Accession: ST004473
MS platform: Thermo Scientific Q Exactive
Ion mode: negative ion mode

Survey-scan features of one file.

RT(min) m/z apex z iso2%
9.14 417.323 1.5e5 1 -
9.14 323.157 1.4e5 - -
9.14 317.102 1.3e5 - -
9.14 204.056 1.2e5 - -
9.14 122.022 1.1e5 - -
9.14 299.138 1.1e5 - -
9.14 294.094 1.0e5 - -
9.14 365.167 1.0e5 - -
9.14 190.043 1.0e5 - -
9.14 317.140 8.3e4 - -
9.14 265.148 8.1e4 - -
9.14 343.173 7.3e4 - -
9.14 436.241 7.0e4 - -
9.14 339.200 6.5e4 - -
9.14 248.057 6.5e4 - -
9.14 294.011 5.1e4 - -
9.14 219.078 5.0e4 - -
9.16 252.083 2.1e5 - -
9.16 250.112 1.0e5 - -
9.16 71.013 6.1e4 - -
9.16 228.205 4.9e4 - -
9.16 129.728 4.3e4 - -
9.16 126.020 4.0e4 - -
9.19 293.176 1.2e5 - -
9.19 269.249 8.8e4 1 -
9.19 94.951 4.6e4 - -
9.19 421.227 3.9e4 - -
9.21 150.002 1.2e5 - -
9.21 130.051 1.1e5 - -
9.21 130.116 5.8e4 - -
9.21 124.040 5.5e4 - -
9.21 193.096 4.4e4 - -
9.21 80.012 3.8e4 - -
9.23 73.029 3.9e5 - -
9.23 130.110 1.5e5 - -
9.23 293.178 9.1e4 - -
9.23 130.055 5.8e4 - -
9.23 221.093 4.4e4 - -
9.23 113.036 3.9e4 - -
9.23 127.997 3.9e4 - -
9.26 130.105 2.5e5 - -
9.26 130.109 1.6e5 - -
9.26 180.926 6.9e4 - -
9.26 130.119 4.9e4 - -
9.26 192.088 3.9e4 - -
9.26 76.039 3.8e4 - -
9.28 332.145 2.0e5 - -
9.28 176.984 1.0e5 - -
9.28 342.016 6.3e4 - -
9.28 339.200 6.2e4 - -
9.28 215.129 5.8e4 - -
9.28 190.109 3.8e4 - -
9.28 165.078 3.4e4 - -
9.33 181.009 3.5e5 1 -
9.33 213.015 4.8e4 - -
9.33 328.985 4.4e4 - -
9.33 130.033 3.5e4 - -
9.33 88.998 3.4e4 - -
9.35 262.929 3.6e4 - -
9.35 326.111 3.6e4 - -
9.37 157.098 8.2e4 - -
9.37 131.044 6.0e4 - -
9.37 165.019 5.4e4 - -
9.37 352.946 3.8e4 - -
9.40 162.960 2.6e5 - -
9.40 136.892 1.0e5 - -
9.40 310.935 4.5e4 - -
9.40 156.005 3.9e4 - -
9.42 270.943 1.3e5 - -
9.42 286.974 7.2e4 - -
9.42 101.981 6.1e4 - -
9.42 220.945 4.1e4 - -
9.42 240.965 3.5e4 - -
9.42 155.108 3.5e4 - -
9.42 280.957 3.4e4 - -
9.45 134.895 3.3e5 - -
9.45 204.971 2.7e5 - -
9.45 228.932 1.9e5 - -
9.45 140.964 1.6e5 - -
9.45 294.904 6.3e4 - -
9.45 128.045 4.4e4 - -
9.45 334.897 4.2e4 - -
9.45 222.915 3.8e4 - -
9.45 144.975 3.8e4 - -
9.45 268.925 3.5e4 - -
9.47 123.989 9.1e4 - -
9.47 180.926 7.8e4 - -
9.47 100.986 5.4e4 - -
9.47 246.898 5.2e4 - -
9.47 244.906 4.1e4 - -
9.52 95.025 7.3e4 - -
9.54 219.078 1.0e5 - -
9.54 164.005 3.7e4 - -
9.56 130.070 2.8e5 - -
9.56 130.065 1.7e5 - -
9.56 130.109 1.5e5 - -
9.56 85.029 1.4e5 - -
9.56 130.110 6.6e4 - -
9.56 130.151 5.4e4 - -
9.56 190.051 4.9e4 - -
9.56 294.011 4.5e4 - -
9.59 228.064 1.4e5 - -
9.59 190.043 1.1e5 - -
9.59 130.115 8.2e4 - -
9.59 130.063 7.9e4 - -
9.59 174.056 7.7e4 - -
9.59 235.072 7.0e4 - -
9.59 129.991 6.4e4 - -
9.59 310.043 4.2e4 - -
9.61 179.038 4.2e5 - -
9.61 214.070 2.6e5 - -
9.61 169.098 2.5e5 - -
9.61 131.042 2.4e5 - -
9.61 323.157 1.1e5 - -
9.61 317.102 9.6e4 - -
9.61 343.173 9.6e4 - -
9.61 136.863 9.5e4 - -
9.61 359.150 7.8e4 - -
9.61 218.103 7.8e4 - -
9.61 317.140 6.6e4 - -
9.61 126.056 6.1e4 - -
9.61 250.112 6.0e4 - -
9.61 339.200 5.8e4 - -
9.61 149.024 5.2e4 - -
9.61 136.040 4.9e4 - -
9.61 336.149 4.8e4 - -
9.61 248.057 4.6e4 - -
9.63 106.041 3.7e5 - -
9.63 288.077 3.4e5 1 -
9.63 377.123 3.0e5 1 37
9.63 188.046 2.5e5 - -
9.63 252.083 2.4e5 - -
9.63 272.099 2.1e5 - -
9.63 246.066 1.8e5 - -
9.63 268.122 1.6e5 - -
9.63 138.988 1.2e5 - -
9.63 204.055 1.1e5 - -
9.63 294.094 1.1e5 - -
9.63 246.028 9.8e4 - -
9.63 318.055 8.9e4 - -
9.63 342.016 8.7e4 - -
9.63 389.129 7.2e4 - -
9.63 115.921 7.0e4 - -
9.63 299.138 7.0e4 - -
9.63 448.196 6.9e4 - -
9.63 248.024 5.1e4 - -
9.66 276.044 1.4e5 - -
9.66 120.017 1.2e5 - -
9.66 183.103 8.6e4 - -
9.66 365.167 8.5e4 - -
9.66 399.143 4.4e4 - -
9.66 227.075 3.9e4 - -
9.66 319.097 3.4e4 - -
9.68 128.072 9.7e4 - -
9.68 265.148 8.2e4 - -
9.68 370.080 3.8e4 - -
9.70 215.065 2.2e5 - -
9.70 136.863 8.9e4 - -
9.70 147.946 7.6e4 - -
9.70 114.936 6.8e4 - -
9.70 136.991 6.3e4 - -
9.70 89.926 4.5e4 - -
9.70 227.005 4.2e4 - -
9.70 80.917 4.1e4 - -
9.70 154.062 3.8e4 - -
9.70 213.150 3.6e4 - -
9.70 211.993 3.6e4 - -
9.73 145.051 8.9e4 - -
9.73 328.985 5.0e4 - -
9.73 103.004 5.0e4 - -
9.73 156.965 4.9e4 - -
9.73 198.075 4.4e4 - -
9.75 116.973 1.7e5 - -
9.75 109.041 9.4e4 - -
9.75 117.056 9.1e4 - -
9.75 151.061 7.3e4 - -
9.75 328.069 5.9e4 - -
9.75 148.952 5.4e4 - -
9.75 263.013 5.0e4 - -
9.77 143.071 1.5e5 - -
9.77 135.971 1.4e5 - -
9.77 143.991 1.2e5 - -
9.77 113.055 1.1e5 - -
9.77 131.071 8.5e4 - -
9.77 215.129 5.7e4 - -
9.77 157.050 5.7e4 - -
9.77 207.945 5.0e4 - -
9.77 142.051 4.6e4 - -
9.77 310.935 4.6e4 - -
9.77 122.968 3.7e4 - -
9.77 149.945 3.4e4 - -
9.80 236.971 1.0e5 - -
9.80 158.939 8.2e4 - -
9.82 246.981 1.4e5 - -
9.82 133.050 1.3e5 - -
9.82 294.904 6.1e4 - -
9.84 141.070 1.7e5 - -
9.84 301.121 7.1e4 - -
9.84 146.046 3.4e4 - -
9.89 206.002 1.0e5 - -
9.89 359.973 3.8e4 - -
9.89 208.000 3.4e4 - -
9.92 188.036 1.4e5 - -
9.92 127.015 1.1e5 - -
9.92 99.009 4.8e4 - -
9.94 149.043 1.4e5 - -
9.94 232.026 7.5e4 - -
9.94 244.032 4.7e4 - -
9.94 130.073 4.4e4 - -
9.96 105.989 3.7e5 - -
9.96 233.021 2.4e5 - -
9.96 294.001 6.9e4 - -
9.96 306.033 5.4e4 - -
9.96 222.012 4.7e4 - -
9.99 106.041 3.3e5 - -
9.99 319.077 1.6e5 - -
9.99 100.040 1.2e5 - -
9.99 324.006 9.6e4 - -
9.99 149.041 7.3e4 - -
9.99 270.040 7.2e4 - -
9.99 326.002 3.8e4 - -
9.99 87.020 3.7e4 - -
10.01 203.023 1.8e5 - -
10.01 94.005 9.3e4 - -
10.01 126.020 5.5e4 - -
10.01 290.056 5.3e4 - -
10.01 264.023 3.8e4 - -
10.03 147.986 2.0e5 - -
10.03 140.964 1.8e5 - -
10.03 144.030 1.1e5 - -
10.03 88.998 4.1e4 - -
10.03 151.043 4.0e4 - -
10.03 216.901 3.4e4 - -
10.06 234.976 2.8e5 - -
10.06 223.020 1.5e5 - -
10.06 115.004 1.2e5 - -
10.06 130.034 4.1e4 - -
10.08 299.006 5.8e4 - -
10.08 283.029 5.1e4 - -
10.11 141.071 1.7e5 - -
10.11 202.026 1.6e5 - -
10.11 148.101 1.6e5 - -
10.11 143.021 1.1e5 - -
10.11 235.974 6.9e4 - -
10.11 256.996 6.3e4 - -
10.11 131.139 3.6e4 - -
10.11 89.051 3.5e4 - -
10.13 123.989 1.2e5 - -
10.13 280.957 3.5e4 - -
10.15 122.994 3.7e4 - -
10.18 188.939 1.6e5 - -
10.18 132.030 1.0e5 - -
10.18 129.020 1.0e5 - -
10.18 204.913 5.6e4 - -
10.18 222.915 4.7e4 - -
10.18 361.157 4.4e4 - -
10.18 240.965 4.3e4 - -
10.18 156.943 3.8e4 - -
10.20 130.040 3.6e5 1 -
10.20 90.971 2.9e5 - -
10.20 132.982 2.8e5 - -
10.20 174.105 2.4e5 - -
10.20 254.171 1.3e5 - -
10.20 297.157 1.3e5 - -
10.20 199.098 7.9e4 - -
10.20 159.015 7.4e4 - -
10.20 261.944 7.1e4 - -
10.20 380.164 5.6e4 - -
10.20 156.121 5.0e4 - -
10.20 327.916 3.8e4 - -
10.23 221.951 2.3e5 - -
10.23 134.061 1.2e5 - -
10.23 144.976 1.0e5 - -
10.23 201.113 9.9e4 - -
10.23 108.030 7.3e4 - -
10.23 133.014 4.6e4 - -
10.23 182.010 4.3e4 - -
10.23 112.041 4.2e4 - -
10.23 112.937 3.9e4 - -
10.23 281.039 3.7e4 - -
10.23 184.968 3.7e4 - -
10.25 171.066 2.1e5 - -
10.25 116.035 1.6e5 - -
10.25 221.067 1.3e5 - -
10.25 108.022 1.3e5 - -
10.25 127.077 1.1e5 - -
10.25 237.092 1.1e5 - -
10.25 105.019 1.1e5 - -
10.25 94.030 9.0e4 - -
10.25 182.057 7.1e4 - -
10.25 96.960 6.0e4 - -
10.25 259.057 5.8e4 - -
10.25 152.072 5.3e4 - -
10.25 218.044 5.2e4 - -
10.25 159.041 5.0e4 - -
10.25 109.030 4.5e4 - -
10.25 192.061 3.9e4 - -
10.25 278.065 3.6e4 - -
10.25 173.046 3.4e4 - -
10.25 143.916 3.4e4 - -
10.27 117.929 2.3e5 - -
10.27 348.140 1.9e5 - -
10.27 99.926 1.6e5 - -
10.27 195.906 1.1e5 - -
10.27 114.934 1.1e5 - -
10.27 142.996 9.9e4 - -
10.27 224.057 8.4e4 - -
10.27 171.041 7.7e4 - -
10.27 343.072 7.7e4 - -
10.27 217.108 5.2e4 - -
10.27 118.927 5.0e4 - -
10.27 139.043 4.6e4 - -
10.27 192.911 4.4e4 - -
10.27 81.046 3.4e4 - -
10.30 136.892 1.9e5 - -
10.30 160.089 8.3e4 - -
10.30 135.895 6.0e4 - -
10.30 189.077 5.2e4 - -
10.30 125.036 4.6e4 - -
10.30 287.065 4.3e4 - -
10.30 283.142 3.4e4 - -
10.32 173.082 2.0e5 - -
10.32 132.900 3.5e4 - -
10.35 72.993 1.0e5 - -
10.35 135.030 5.0e4 - -
10.35 206.950 3.5e4 - -
10.37 95.010 6.5e4 - -
10.39 235.073 1.5e5 - -
10.39 122.072 6.5e4 - -
10.39 166.062 5.9e4 - -
10.42 313.120 2.4e5 1 -
10.42 272.884 6.0e4 - -
10.44 344.073 9.1e4 - -
10.44 236.953 8.6e4 - -
10.44 94.951 5.5e4 - -
10.44 251.097 5.1e4 - -
10.44 201.077 3.7e4 - -
10.46 281.108 2.1e5 - -
10.46 327.064 5.1e4 - -
10.46 155.108 4.2e4 - -
10.46 220.179 3.9e4 - -
10.46 208.985 3.7e4 - -
10.46 72.009 3.7e4 - -
10.49 586.179 4.3e5 1 -
10.49 399.097 2.5e5 1 -
10.49 276.055 1.5e5 - -
10.49 145.014 1.5e5 - -
10.49 134.061 1.4e5 - -
10.49 789.235 1.3e5 1 -
10.49 278.044 1.0e5 - -
10.49 180.992 9.7e4 - -
10.49 117.035 8.9e4 - -
10.49 279.992 7.2e4 - -
10.49 421.079 6.3e4 - -
10.49 468.100 6.1e4 - -
10.49 133.053 5.3e4 - -
10.49 236.002 5.3e4 - -
10.49 249.981 5.1e4 - -
10.49 417.061 4.9e4 - -
10.49 358.025 4.6e4 - -
10.51 181.064 3.3e5 1 7
10.51 354.032 2.0e5 - -
10.51 356.029 1.2e5 - -
10.51 130.061 1.0e5 - -
10.51 216.043 9.9e4 - -
10.51 441.082 9.5e4 - -
10.51 608.161 9.2e4 1 -
10.51 162.056 7.1e4 - -
10.51 198.954 6.4e4 - -
10.51 115.921 6.2e4 - -
10.51 602.153 5.0e4 - -
10.51 136.077 4.4e4 - -
10.51 197.020 4.0e4 - -
10.54 238.025 4.0e5 1 33
10.54 130.040 2.2e5 - -
10.54 107.050 1.7e5 - -
10.54 208.935 9.6e4 - -
10.54 250.982 4.5e4 - -
10.54 121.944 4.4e4 - -
10.54 443.078 3.5e4 - -
10.56 130.135 2.3e5 1 -
10.56 203.052 1.6e5 - -
10.56 235.954 1.3e5 - -
10.56 181.148 8.3e4 - -
10.56 218.023 6.8e4 - -
10.58 278.001 1.2e5 - -
10.61 196.994 1.3e5 - -
10.61 180.040 5.6e4 - -
10.63 87.045 3.1e5 - -
10.63 284.052 2.7e5 1 -
10.63 427.087 9.1e4 1 -
10.63 260.007 4.5e4 - -
10.65 179.990 4.0e5 - -
10.68 245.043 9.0e4 - -
10.68 115.004 6.1e4 - -
10.70 76.970 3.9e5 - -
10.70 420.105 6.1e4 - -
10.73 95.980 2.3e5 - -
10.75 116.033 3.0e5 - -
10.75 130.134 2.0e5 - -
